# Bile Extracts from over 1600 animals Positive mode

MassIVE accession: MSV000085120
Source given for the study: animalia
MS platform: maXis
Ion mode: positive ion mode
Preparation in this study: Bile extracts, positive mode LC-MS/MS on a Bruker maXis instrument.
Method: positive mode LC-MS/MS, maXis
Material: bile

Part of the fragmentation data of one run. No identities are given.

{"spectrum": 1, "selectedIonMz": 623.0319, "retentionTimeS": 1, "mz": [269.9359,287.9424,289.9435,290.9275,329.9554,331.9533,333.9472,351.9598,352.9406,353.9569,373.9668,393.9699,413.9756,415.9701,455.9889,457.9856,475.9965,477.9890,540.0042,541.0065,558.0166,623.0311], "i": [0.04,0.05,0.06,0.06,0.05,0.11,0.05,0.10,0.04,0.04,0.05,0.21,0.15,0.17,0.19,0.07,0.24,0.43,0.95,0.13,0.36,1.00]}

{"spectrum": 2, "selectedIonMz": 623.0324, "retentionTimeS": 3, "mz": [287.9461,289.9431,291.9376,329.9570,331.9535,333.9480,351.9603,353.9568,373.9689,393.9689,413.9741,415.9671,455.9882,457.9800,475.9937,477.9876,478.9844,540.0064,541.0114,558.0188,559.0164,623.0317], "i": [0.05,0.07,0.04,0.05,0.12,0.04,0.08,0.07,0.05,0.22,0.13,0.13,0.24,0.07,0.25,0.39,0.06,1.00,0.13,0.34,0.04,1.00]}

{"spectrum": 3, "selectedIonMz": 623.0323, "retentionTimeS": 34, "mz": [125.9935,287.9508,288.9330,289.9453,290.9268,311.9400,331.9497,333.9468,351.9592,353.9543,393.9699,395.9704,413.9745,415.9708,455.9867,457.9790,475.9908,477.9900,540.0042,541.0151,558.0151,623.0319], "i": [0.06,0.05,0.04,0.08,0.05,0.05,0.08,0.05,0.12,0.06,0.26,0.06,0.12,0.17,0.19,0.08,0.25,0.38,1.00,0.12,0.39,0.97]}

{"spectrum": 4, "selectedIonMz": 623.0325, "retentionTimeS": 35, "mz": [289.9408,291.9365,331.9525,333.9507,351.9609,353.9520,393.9671,395.9570,413.9742,415.9693,455.9867,457.9837,475.9970,477.9187,477.9895,478.9791,540.0040,541.0020,558.0162,559.0099,602.0199,623.0328], "i": [0.07,0.05,0.13,0.06,0.06,0.06,0.24,0.04,0.15,0.15,0.21,0.05,0.21,0.05,0.44,0.06,1.00,0.11,0.31,0.04,0.04,0.87]}

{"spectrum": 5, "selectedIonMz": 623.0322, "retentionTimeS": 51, "mz": [247.9327,269.9376,287.9471,289.9455,290.9254,331.9531,333.9503,351.9550,353.9555,393.9705,395.9633,413.9766,415.9693,455.9882,457.9789,475.9919,477.9872,478.9957,540.0071,541.0074,558.0161,623.0319], "i": [0.05,0.05,0.05,0.07,0.05,0.14,0.04,0.09,0.05,0.28,0.05,0.15,0.15,0.24,0.06,0.22,0.40,0.05,1.00,0.13,0.33,0.92]}

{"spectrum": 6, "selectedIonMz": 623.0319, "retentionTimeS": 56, "mz": [269.9354,287.9476,289.9442,290.9288,311.9487,331.9529,351.9591,353.9552,373.9660,393.9696,395.9674,413.9768,415.9731,455.9898,457.9821,475.9928,477.9880,478.9896,540.0049,541.0073,558.0160,623.0317], "i": [0.06,0.05,0.07,0.05,0.04,0.16,0.09,0.05,0.05,0.22,0.05,0.16,0.16,0.19,0.07,0.22,0.37,0.05,1.00,0.13,0.37,0.97]}

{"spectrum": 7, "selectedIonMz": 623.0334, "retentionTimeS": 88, "mz": [287.9489,289.9441,291.9410,329.9552,331.9546,333.9489,349.9627,351.9599,353.9537,393.9703,395.9699,413.9790,415.9720,455.9917,457.9832,475.9927,477.9904,478.9891,540.0054,541.0078,558.0159,623.0330], "i": [0.04,0.07,0.05,0.04,0.14,0.05,0.04,0.11,0.05,0.26,0.05,0.13,0.13,0.20,0.08,0.22,0.39,0.04,1.00,0.13,0.36,0.96]}

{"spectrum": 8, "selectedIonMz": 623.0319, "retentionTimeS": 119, "mz": [269.9366,287.9475,289.9441,331.9529,333.9503,351.9595,353.9522,373.9607,393.9689,395.9698,413.9724,415.9724,455.9878,457.9858,475.9899,477.9882,478.9936,540.0062,541.0105,558.0182,559.0211,623.0324], "i": [0.05,0.06,0.09,0.15,0.05,0.09,0.07,0.05,0.26,0.05,0.15,0.16,0.20,0.08,0.23,0.41,0.05,1.00,0.11,0.33,0.04,0.96]}

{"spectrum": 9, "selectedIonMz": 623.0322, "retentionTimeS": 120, "mz": [125.9932,269.9352,289.9432,291.9384,331.9521,333.9496,351.9600,352.9462,353.9569,373.9633,393.9725,413.9778,415.9687,455.9875,457.9831,475.9932,477.9899,478.9788,540.0049,541.0045,558.0184,623.0331], "i": [0.07,0.05,0.08,0.05,0.13,0.05,0.11,0.06,0.05,0.07,0.31,0.15,0.15,0.21,0.10,0.22,0.45,0.05,1.00,0.10,0.38,0.98]}

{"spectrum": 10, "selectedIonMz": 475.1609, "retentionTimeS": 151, "mz": [184.1109,197.0830,243.0010,279.0826,298.1095,299.1809,301.0731,302.0327,302.0753,303.0353,457.1250,472.2659], "i": [0.05,0.29,0.05,0.04,0.05,0.05,1.00,0.05,0.12,0.07,0.04,0.05]}

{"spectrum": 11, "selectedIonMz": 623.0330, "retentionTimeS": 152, "mz": [269.9364,287.9499,289.9431,290.9303,331.9554,333.9502,351.9606,353.9595,393.9685,395.9630,413.9769,415.9728,455.9875,457.9804,475.9936,477.9901,478.9908,540.0074,541.0096,558.0172,559.0189,623.0330], "i": [0.04,0.04,0.07,0.05,0.13,0.04,0.08,0.06,0.18,0.04,0.16,0.16,0.16,0.07,0.22,0.39,0.04,0.90,0.13,0.34,0.04,1.00]}

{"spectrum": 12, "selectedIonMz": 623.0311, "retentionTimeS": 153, "mz": [287.9474,289.9433,290.9267,329.9548,331.9496,333.9545,351.9576,353.9538,391.9730,393.9707,395.9660,413.9781,415.9756,455.9868,457.9853,475.9916,477.9883,540.0053,541.0096,558.0170,559.0233,623.0333], "i": [0.08,0.06,0.06,0.06,0.11,0.05,0.12,0.05,0.05,0.25,0.06,0.18,0.15,0.23,0.09,0.25,0.38,1.00,0.13,0.34,0.05,0.96]}

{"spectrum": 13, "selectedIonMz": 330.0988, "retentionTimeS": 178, "mz": [145.0663,187.0776,205.0853,206.0901], "i": [0.18,0.04,1.00,0.16]}

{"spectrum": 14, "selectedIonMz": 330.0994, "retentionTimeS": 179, "mz": [132.0558,145.0654,205.0866,206.0888], "i": [0.03,0.16,1.00,0.15]}

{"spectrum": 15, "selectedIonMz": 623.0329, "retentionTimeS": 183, "mz": [269.9389,289.9436,290.9246,329.9627,331.9536,333.9453,349.9689,351.9605,353.9594,373.9618,393.9705,411.9799,413.9778,415.9702,455.9889,457.9874,475.9937,477.9909,540.0064,541.0101,558.0183,623.0334], "i": [0.04,0.07,0.05,0.04,0.13,0.04,0.04,0.08,0.04,0.05,0.23,0.05,0.15,0.16,0.20,0.06,0.21,0.37,1.00,0.11,0.32,0.88]}

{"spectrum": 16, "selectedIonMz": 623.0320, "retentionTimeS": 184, "mz": [248.9812,287.9456,289.9440,290.9297,291.9354,331.9532,351.9579,353.9542,373.9682,393.9699,395.9688,413.9752,415.9720,455.9883,457.9854,475.9937,477.9911,540.0061,541.0017,558.0161,559.0214,623.0308], "i": [0.04,0.05,0.07,0.06,0.04,0.15,0.10,0.04,0.05,0.22,0.05,0.15,0.17,0.21,0.06,0.28,0.43,1.00,0.12,0.35,0.05,0.93]}

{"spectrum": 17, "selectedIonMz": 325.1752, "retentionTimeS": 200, "mz": [136.0711,152.0594,153.0697,154.0676,154.1220,164.0718,165.0746,171.0775,175.1131,182.0918,183.0880,207.0978,215.9709,216.0214,228.0945,229.1112,233.0404,234.0447,251.0110,251.0434,282.1830,323.1844], "i": [0.25,0.21,0.22,0.07,0.07,1.00,0.20,0.06,0.08,0.08,0.09,0.06,0.06,0.07,0.09,0.07,0.31,0.11,0.07,0.15,0.06,0.07]}

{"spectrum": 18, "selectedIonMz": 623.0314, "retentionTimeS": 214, "mz": [125.9936,204.9738,289.9435,290.9283,311.9492,331.9540,333.9458,351.9565,353.9570,371.9650,373.9617,393.9706,413.9761,415.9710,455.9869,457.9821,475.9941,477.9904,540.0040,541.0115,558.0170,623.0318], "i": [0.06,0.05,0.07,0.06,0.05,0.14,0.05,0.10,0.05,0.05,0.05,0.28,0.17,0.18,0.24,0.06,0.24,0.38,0.97,0.12,0.34,1.00]}

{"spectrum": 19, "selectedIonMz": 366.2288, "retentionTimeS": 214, "mz": [224.2361,250.2522,268.2613,269.2681,286.2731,287.2738,288.2784], "i": [0.03,0.11,0.31,0.07,1.00,0.13,0.03]}

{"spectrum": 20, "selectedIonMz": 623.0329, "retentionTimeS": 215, "mz": [269.9372,287.9471,289.9438,311.9457,331.9529,351.9612,353.9534,373.9684,393.9673,395.9686,413.9759,415.9726,455.9881,457.9794,475.9932,477.9877,478.9915,540.0051,541.0077,558.0151,559.0204,623.0317], "i": [0.05,0.04,0.08,0.04,0.12,0.10,0.05,0.05,0.22,0.06,0.17,0.15,0.21,0.07,0.24,0.41,0.04,1.00,0.11,0.33,0.04,0.97]}

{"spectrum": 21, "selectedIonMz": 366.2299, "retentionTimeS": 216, "mz": [119.0852,159.1168,164.0694,165.0489,208.0983,220.0910,225.2434,226.2178,250.2496,251.2561,268.2602,269.2657,286.2736,287.2497,287.2768,347.1906], "i": [0.03,0.04,0.03,0.05,0.05,0.03,0.03,0.04,0.15,0.03,0.40,0.09,1.00,0.08,0.21,0.03]}

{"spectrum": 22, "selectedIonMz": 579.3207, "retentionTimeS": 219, "mz": [126.0231,301.1807,400.2745,417.3015,418.2827,419.2856,420.2855,435.3176,436.2935,437.2967,454.3027,455.3078,456.3116,543.2977,544.3004,545.2926,561.3084,562.3132,563.3115,579.3213], "i": [0.02,0.06,0.02,0.06,0.47,0.12,0.02,0.02,0.15,0.07,0.53,0.16,0.02,0.40,0.15,0.05,0.41,0.16,0.04,1.00]}

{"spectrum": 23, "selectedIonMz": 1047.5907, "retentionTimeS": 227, "mz": [460.2499,461.2550,462.2655,463.2652,466.2632,478.2607,479.2649,480.2752,481.2830,496.2717,497.2756,498.2839,499.2881,514.2817,515.2853,516.2947,517.2996,530.2772,532.2937,533.2971,534.2825,1047.5959], "i": [0.18,0.06,0.21,0.06,0.05,0.38,0.13,0.41,0.13,0.82,0.22,0.26,0.07,1.00,0.30,0.19,0.06,0.08,0.62,0.17,0.05,0.10]}

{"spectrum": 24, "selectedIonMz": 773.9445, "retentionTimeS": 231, "mz": [319.2397,337.2504,338.2539,462.2652,463.2685,464.2668,480.2759,481.2792,482.2780,498.2854,499.2899,516.2957,517.3004], "i": [0.04,0.23,0.06,1.00,0.29,0.09,0.98,0.30,0.08,0.33,0.10,0.12,0.04]}

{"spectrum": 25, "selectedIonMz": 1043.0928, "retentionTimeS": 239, "mz": [337.2492,462.2648,463.2671,464.2695,480.2766,481.2826,482.2772,498.2875,499.2936,500.2859,516.2994,517.2973,520.2717,538.1566,538.2782,539.2829,540.2831,1013.5834,1031.5958,1032.6069,1033.6110,1034.6105], "i": [0.07,0.43,0.13,0.05,1.00,0.31,0.12,0.58,0.14,0.06,0.30,0.08,0.08,0.03,0.81,0.23,0.08,0.04,0.27,0.17,0.08,0.05]}

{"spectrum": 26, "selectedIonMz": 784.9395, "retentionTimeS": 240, "mz": [126.0195,319.2359,337.2497,338.2543,413.2624,462.1797,462.2669,463.2726,464.2610,480.2756,481.2736,482.2778,484.2482,498.2825,499.2938,516.2971,520.2719,521.2189,521.2706,538.2795,539.2839,540.2859], "i": [0.03,0.04,0.22,0.09,0.07,0.06,0.96,0.22,0.09,0.74,0.24,0.07,0.03,0.22,0.06,0.08,0.26,0.03,0.06,1.00,0.32,0.07]}

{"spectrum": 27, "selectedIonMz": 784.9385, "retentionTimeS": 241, "mz": [126.0242,227.1437,319.2361,337.2501,338.2492,413.2637,462.2643,463.2666,464.2613,480.2755,481.2835,482.2833,498.2822,499.2928,502.2586,516.2953,517.3016,520.2725,521.2739,538.2806,539.2858,540.2805], "i": [0.03,0.05,0.06,0.27,0.05,0.05,0.88,0.29,0.06,0.81,0.26,0.08,0.22,0.06,0.04,0.07,0.03,0.24,0.09,1.00,0.30,0.11]}

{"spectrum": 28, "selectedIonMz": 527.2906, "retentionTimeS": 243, "mz": [126.0229,148.0027,159.1184,199.1513,208.0626,209.1335,227.1395,319.2394,337.2516,338.2580,395.2421,413.2672,414.2721,462.2645,463.2700,464.2700,480.2779,484.2482,485.2520,502.2605,520.2686,521.2714], "i": [0.19,0.76,0.13,0.13,0.14,0.10,0.17,0.24,0.64,0.18,0.11,0.41,0.12,1.00,0.19,0.17,0.33,0.56,0.18,0.21,0.94,0.26]}

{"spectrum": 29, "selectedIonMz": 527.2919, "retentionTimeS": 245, "mz": [126.0248,148.0055,208.0640,209.1307,227.1454,319.2430,337.2529,338.2577,354.1789,395.2545,413.2676,414.2662,462.2650,463.2640,464.2556,480.2758,481.2769,484.2427,485.2554,502.2605,520.2706,521.2760], "i": [0.08,0.60,0.13,0.09,0.20,0.22,0.58,0.16,0.07,0.15,0.30,0.07,1.00,0.29,0.11,0.29,0.08,0.33,0.12,0.23,0.60,0.28]}

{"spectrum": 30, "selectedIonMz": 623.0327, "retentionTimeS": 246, "mz": [125.9936,289.9417,291.9383,309.9483,329.9588,331.9535,351.9573,353.9562,373.9645,393.9693,395.9674,413.9773,415.9704,455.9881,457.9826,475.9928,477.9883,478.9882,540.0056,541.0057,558.0149,623.0320], "i": [0.04,0.07,0.05,0.04,0.06,0.15,0.08,0.06,0.05,0.25,0.06,0.18,0.14,0.20,0.06,0.22,0.40,0.05,1.00,0.13,0.32,0.94]}

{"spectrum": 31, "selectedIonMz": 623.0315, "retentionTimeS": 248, "mz": [269.9393,287.9467,289.9422,290.9290,291.9395,329.9597,331.9521,351.9580,353.9544,393.9696,413.9768,415.9717,455.9882,457.9813,475.9942,477.9876,478.9842,540.0061,541.0126,558.0157,621.3333,623.0315], "i": [0.05,0.05,0.07,0.04,0.05,0.05,0.12,0.10,0.06,0.24,0.14,0.14,0.22,0.06,0.23,0.38,0.04,0.99,0.12,0.33,0.04,1.00]}

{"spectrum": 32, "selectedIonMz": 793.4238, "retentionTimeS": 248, "mz": [126.0228,208.0623,337.2557,338.2516,462.1861,462.2669,463.2701,464.2611,480.2747,481.2831,482.2718,498.2816,499.2841,500.2168,501.2112,516.2767,518.2081,519.2441,538.2831,539.2801,554.2579,560.2734], "i": [0.05,0.06,0.34,0.09,0.10,1.00,0.22,0.13,0.87,0.26,0.09,0.17,0.06,0.17,0.04,0.08,0.08,0.07,0.10,0.04,0.07,0.04]}

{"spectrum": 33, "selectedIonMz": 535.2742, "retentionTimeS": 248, "mz": [126.0238,148.0043,208.0629,227.1381,319.2421,337.2510,338.2528,395.2658,413.2690,462.2657,463.2688,464.2661,480.2781,481.2791,484.2462,485.2478,500.2037,501.2144,502.2592,518.2216,519.2324,520.2688], "i": [0.07,0.56,0.10,0.14,0.17,0.51,0.12,0.07,0.17,1.00,0.31,0.08,0.27,0.07,0.54,0.07,0.29,0.12,0.14,0.33,0.11,0.32]}

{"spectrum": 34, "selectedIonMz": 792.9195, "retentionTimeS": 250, "mz": [208.0573,319.2371,337.2136,337.2519,338.2518,366.1719,462.2637,463.2700,464.2719,480.2167,480.2773,481.2853,482.2823,498.2804,499.2864,500.2134,501.2175,502.2232,516.3004,518.2187,538.2805,539.2743], "i": [0.06,0.06,0.10,0.38,0.08,0.08,0.99,0.32,0.11,0.12,1.00,0.38,0.13,0.16,0.09,0.21,0.13,0.06,0.13,0.12,0.10,0.06]}

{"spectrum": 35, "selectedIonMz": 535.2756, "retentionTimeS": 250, "mz": [126.0214,148.0047,159.1111,208.0679,227.1443,319.2429,337.2511,338.2548,395.2603,413.2647,462.2626,463.2722,464.2669,480.2777,481.2723,484.2453,500.2111,501.2193,502.2292,518.2261,519.2335,520.2677], "i": [0.09,0.57,0.08,0.10,0.10,0.12,0.39,0.12,0.10,0.24,1.00,0.27,0.11,0.31,0.12,0.48,0.31,0.08,0.18,0.31,0.11,0.29]}

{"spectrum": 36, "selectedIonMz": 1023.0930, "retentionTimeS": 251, "mz": [337.2520,462.2665,463.2698,464.2724,480.2764,481.2820,482.2791,498.2861,499.2880,500.2924,516.2991,517.2989,1013.5949,1014.5778,1015.5782], "i": [0.04,0.34,0.11,0.04,0.79,0.24,0.09,1.00,0.30,0.11,0.31,0.10,0.10,0.07,0.04]}

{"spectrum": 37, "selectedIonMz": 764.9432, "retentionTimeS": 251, "mz": [309.2575,319.2411,337.2494,338.2559,355.2621,356.2670,373.2708,462.2663,463.2714,464.2727,480.2759,481.2798,482.2800,498.2859,499.2892,500.2884,516.2973], "i": [0.04,0.04,0.19,0.06,0.15,0.04,0.04,0.61,0.22,0.07,1.00,0.33,0.08,0.69,0.25,0.08,0.07]}

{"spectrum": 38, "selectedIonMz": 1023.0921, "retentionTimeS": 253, "mz": [337.2525,462.2682,463.2734,480.2772,481.2791,482.2751,498.1708,498.2869,499.2887,500.2812,516.2979,517.3025,1013.5898,1014.5909,1015.5909], "i": [0.04,0.28,0.09,0.72,0.17,0.07,0.03,1.00,0.31,0.09,0.21,0.06,0.11,0.05,0.04]}

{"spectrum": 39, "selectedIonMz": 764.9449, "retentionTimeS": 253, "mz": [309.2581,319.2388,337.2530,338.2529,355.2600,356.2633,373.2728,462.2645,463.2698,464.2691,480.2764,481.2801,482.2774,498.2866,499.2890,500.2867,516.3010,517.2994], "i": [0.06,0.03,0.19,0.07,0.12,0.04,0.04,0.63,0.21,0.06,1.00,0.31,0.11,0.72,0.25,0.08,0.06,0.03]}

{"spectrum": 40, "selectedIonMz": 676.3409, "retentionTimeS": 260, "mz": [126.0142,135.1171,189.1648,199.1566,203.1462,208.0665,271.2006,299.2339,321.2536,328.1523,330.1656,339.2632,340.1556,340.2670,382.1948,462.2326,462.2701,464.2826,465.2791,466.2759,480.2734,572.2620], "i": [0.08,0.05,0.04,0.04,0.04,0.04,0.04,0.04,0.05,0.05,0.08,0.26,0.04,0.11,0.04,0.06,0.11,1.00,0.21,0.08,0.04,0.04]}

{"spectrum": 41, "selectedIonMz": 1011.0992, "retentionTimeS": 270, "mz": [462.2679,464.2822,465.2848,466.2812,480.2775,481.2804,482.2909,483.2953,484.2931,498.2885,499.2851,500.2989,504.2749,516.2963,522.2852,523.2893,524.2847,981.6041,982.6061,999.6053,1000.6026,1001.6053], "i": [0.13,1.00,0.27,0.13,0.26,0.06,0.61,0.19,0.05,0.14,0.04,0.06,0.11,0.08,0.57,0.21,0.06,0.03,0.04,0.11,0.09,0.04]}

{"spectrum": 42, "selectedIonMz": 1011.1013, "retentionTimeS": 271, "mz": [462.2684,464.2818,465.2859,466.2824,480.2776,481.2819,482.2915,483.2951,484.2938,498.2868,499.2917,500.2938,504.2750,516.2992,517.3085,522.2851,523.2880,524.2861,981.5975,999.6031,1000.6144,1001.6155], "i": [0.09,1.00,0.30,0.11,0.22,0.07,0.58,0.19,0.04,0.15,0.05,0.07,0.09,0.10,0.04,0.57,0.18,0.05,0.05,0.12,0.08,0.04]}

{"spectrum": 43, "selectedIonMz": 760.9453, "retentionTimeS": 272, "mz": [201.1637,208.0628,337.2507,339.2670,462.2619,463.2688,464.2806,465.2847,466.2802,480.2763,481.2779,482.2929,483.2926,486.2633,487.2675,504.2736,505.2747,522.2842,523.2878], "i": [0.03,0.03,0.03,0.04,0.13,0.04,1.00,0.32,0.09,0.10,0.03,0.17,0.07,0.09,0.04,0.29,0.08,0.29,0.09]}

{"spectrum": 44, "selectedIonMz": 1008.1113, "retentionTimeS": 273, "mz": [462.2650,464.2828,465.2863,466.2880,467.2802,480.2760,481.2771,482.2914,483.2907,484.2925,498.2889,500.3012,504.2734,505.2814,516.2908,517.3069,522.2848,523.2898,524.2783,981.5928,999.6059,1000.6019], "i": [0.09,1.00,0.31,0.12,0.05,0.19,0.06,0.59,0.17,0.05,0.18,0.09,0.13,0.05,0.07,0.04,0.54,0.15,0.05,0.05,0.14,0.06]}

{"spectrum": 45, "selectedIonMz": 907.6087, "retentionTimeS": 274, "mz": [337.2512,354.2770,355.2780,372.2879,373.2917,374.2937,390.2974,408.3091,409.3131,464.2820,465.2861,482.2891], "i": [0.11,0.31,0.10,1.00,0.26,0.04,0.12,0.24,0.06,0.28,0.09,0.05]}

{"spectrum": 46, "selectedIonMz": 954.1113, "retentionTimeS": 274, "mz": [354.2789,355.2800,372.2886,373.2921,390.2975,391.2997,399.3233,408.3074,409.3105,410.3162,417.3396,453.3550,464.2821,465.2842,466.2830,482.2916,483.2949,484.2928,500.3021,501.3036,907.6052,908.6122], "i": [0.07,0.04,0.71,0.17,0.12,0.04,0.04,0.62,0.16,0.04,0.06,0.14,1.00,0.31,0.09,0.46,0.14,0.05,0.31,0.08,0.09,0.07]}

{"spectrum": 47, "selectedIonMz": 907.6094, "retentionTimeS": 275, "mz": [238.1059,337.2524,338.2531,339.2674,354.2787,355.2748,372.2093,372.2872,373.2927,374.2941,390.2983,391.3019,408.3075,409.3113,464.2818,465.2852,466.2835,482.2905,483.2962,500.3032,501.2982], "i": [0.03,0.09,0.03,0.04,0.27,0.07,0.05,1.00,0.30,0.03,0.10,0.03,0.28,0.07,0.73,0.24,0.06,0.14,0.05,0.11,0.04]}

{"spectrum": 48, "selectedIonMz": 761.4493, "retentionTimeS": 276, "mz": [339.2695,462.2669,463.2646,464.2819,465.2843,466.2855,480.2776,481.2822,482.2885,483.2933,486.2638,500.3070,504.2764,505.2776,522.2849,523.2894,524.2874], "i": [0.05,0.07,0.03,1.00,0.31,0.09,0.07,0.03,0.19,0.04,0.10,0.08,0.23,0.08,0.44,0.16,0.04]}

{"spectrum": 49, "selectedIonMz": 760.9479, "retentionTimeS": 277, "mz": [337.2532,339.2683,462.2663,463.2608,464.2803,465.2841,466.2857,480.2747,482.2919,483.2979,486.2635,500.3015,501.3044,504.2742,505.2796,522.2844,523.2875,524.2844], "i": [0.03,0.05,0.09,0.03,1.00,0.28,0.10,0.08,0.17,0.05,0.09,0.08,0.03,0.23,0.06,0.48,0.16,0.04]}

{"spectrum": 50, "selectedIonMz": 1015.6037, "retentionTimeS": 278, "mz": [462.2634,463.2726,464.2812,465.2842,466.2836,480.2760,481.2782,482.2892,483.2910,484.2989,498.2847,499.2890,500.3016,501.3067,502.3026,504.2795,516.2978,522.2844,523.2876,524.2916,999.6097,1015.6045], "i": [0.16,0.05,1.00,0.30,0.09,0.38,0.13,0.44,0.13,0.07,0.22,0.06,0.48,0.19,0.08,0.04,0.11,0.37,0.13,0.06,0.04,0.07]}

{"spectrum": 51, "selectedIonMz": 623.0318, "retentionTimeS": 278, "mz": [125.9929,269.9376,287.9465,289.9440,290.9265,291.9374,329.9589,331.9532,351.9603,353.9559,393.9708,413.9776,415.9719,455.9883,457.9805,475.9926,477.9887,478.9761,540.0061,541.0065,558.0161,623.0318], "i": [0.04,0.05,0.05,0.08,0.05,0.05,0.04,0.13,0.09,0.04,0.23,0.15,0.14,0.20,0.08,0.23,0.41,0.05,0.99,0.11,0.37,1.00]}

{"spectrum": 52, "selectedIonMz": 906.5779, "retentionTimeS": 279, "mz": [339.2692,372.2875,464.2814,465.2845,466.2816,482.2937,483.2950,500.3003], "i": [0.05,0.07,1.00,0.32,0.09,0.16,0.05,0.08]}

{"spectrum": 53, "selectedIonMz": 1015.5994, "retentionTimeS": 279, "mz": [337.2486,339.2666,462.2660,463.2680,464.2805,465.2844,466.2854,480.2762,481.2766,482.2899,483.2966,498.2874,500.3026,501.3087,504.2715,505.2701,522.2844,523.2913,524.2825], "i": [0.05,0.05,0.21,0.06,1.00,0.31,0.08,0.20,0.05,0.22,0.07,0.06,0.19,0.06,0.07,0.03,0.20,0.10,0.04]}

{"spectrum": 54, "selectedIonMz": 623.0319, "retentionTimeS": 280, "mz": [125.9929,269.9372,287.9499,289.9418,290.9263,331.9521,351.9592,353.9580,373.9629,393.9683,413.9763,415.9716,455.9867,457.9833,475.9928,477.9890,478.9841,540.0051,541.0106,558.0164,559.0157,623.0308], "i": [0.04,0.04,0.06,0.08,0.05,0.14,0.09,0.05,0.04,0.23,0.15,0.13,0.20,0.07,0.20,0.36,0.05,1.00,0.12,0.35,0.05,0.93]}

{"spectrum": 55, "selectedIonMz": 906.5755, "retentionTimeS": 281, "mz": [339.2600,340.2699,354.2771,372.2891,373.2932,408.3096,464.2824,465.2841,466.2849,482.2910,483.2971,500.2994,501.3053], "i": [0.05,0.04,0.07,0.27,0.07,0.08,1.00,0.29,0.09,0.15,0.04,0.12,0.03]}

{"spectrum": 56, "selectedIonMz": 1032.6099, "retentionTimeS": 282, "mz": [464.2814,465.2860,466.2838,482.2923,483.2986,500.3034,501.3079,522.2912], "i": [1.00,0.27,0.08,0.23,0.08,0.25,0.06,0.05]}

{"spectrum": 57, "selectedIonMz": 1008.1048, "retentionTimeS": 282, "mz": [462.2720,464.2828,465.2853,466.2861,467.2825,480.2766,481.2715,482.2902,483.2941,484.2978,498.2876,500.3036,501.3062,502.3084,503.2946,504.2843,516.3013,522.2850,523.2869,524.2914,999.6083,1000.6207], "i": [0.05,1.00,0.36,0.15,0.07,0.16,0.06,0.52,0.17,0.09,0.08,0.93,0.26,0.09,0.05,0.05,0.06,0.73,0.18,0.06,0.11,0.05]}

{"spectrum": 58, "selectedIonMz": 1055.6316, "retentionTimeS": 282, "mz": [248.0945,249.0896,253.1964,271.2017,377.2829,464.2813,465.2857,466.2819,482.2885,483.2981,500.2992,501.3129,502.2954,503.2995,504.2952,520.3088,521.3148,522.2874,522.3250,523.2902,538.3193,556.3329], "i": [0.32,0.05,0.05,0.11,0.08,1.00,0.32,0.10,0.22,0.07,0.19,0.07,0.31,0.13,0.08,0.75,0.26,0.11,0.08,0.04,0.12,0.05]}

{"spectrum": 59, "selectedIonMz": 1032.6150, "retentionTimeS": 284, "mz": [339.2643,464.2818,465.2843,466.2831,482.2915,483.2975,500.3011,501.3024,502.3013,522.2853], "i": [0.03,1.00,0.30,0.09,0.24,0.08,0.23,0.08,0.05,0.05]}

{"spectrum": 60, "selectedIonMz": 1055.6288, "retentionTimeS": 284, "mz": [248.0959,249.0990,250.1163,271.2001,377.2801,464.2819,465.2221,465.2856,466.2809,482.2887,483.2976,500.3014,501.2984,502.2995,503.2990,504.2782,518.2036,520.3079,521.3129,522.2994,523.3005,538.3124], "i": [0.36,0.05,0.04,0.11,0.06,1.00,0.05,0.33,0.08,0.24,0.07,0.17,0.07,0.40,0.12,0.05,0.04,0.75,0.29,0.13,0.05,0.11]}

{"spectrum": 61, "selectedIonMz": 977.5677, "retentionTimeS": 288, "mz": [215.1770,321.2565,335.2362,339.2688,353.2297,353.2492,460.2554,462.2757,464.1753,464.2807,465.2864,466.2856,478.2613,479.2222,479.2708,480.2721,481.2520,482.2895,483.3064,500.2987,501.3122,522.2903], "i": [0.03,0.03,0.05,0.05,0.05,0.05,0.03,0.06,0.04,1.00,0.24,0.06,0.30,0.04,0.07,0.06,0.03,0.13,0.03,0.12,0.04,0.04]}

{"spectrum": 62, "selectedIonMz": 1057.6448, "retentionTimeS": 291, "mz": [379.2956,462.2667,464.2809,465.2825,466.2873,478.2641,480.2756,482.2926,500.2989,502.2999,504.3127,505.3151,506.3204,522.3240,523.3253,524.3242,525.3184,540.3364,562.3171,563.3153,580.3275,581.3288], "i": [0.09,0.05,0.53,0.19,0.06,0.05,0.04,0.12,0.07,0.07,0.83,0.31,0.07,1.00,0.35,0.10,0.04,0.12,0.08,0.05,0.16,0.04]}

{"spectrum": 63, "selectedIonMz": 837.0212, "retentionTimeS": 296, "mz": [355.2599,356.2728,373.2691,374.2754,379.3062,391.2750,425.2165,425.2415,426.2688,426.3226,427.3244,431.2765,432.2819,449.2770,464.2818,504.3129,505.3207,522.3252,523.3199,524.3118,534.3239,580.3384], "i": [0.24,0.10,0.86,0.30,0.09,0.12,0.08,0.13,0.09,0.34,0.20,1.00,0.14,0.08,0.10,0.46,0.15,0.76,0.18,0.08,0.10,0.15]}
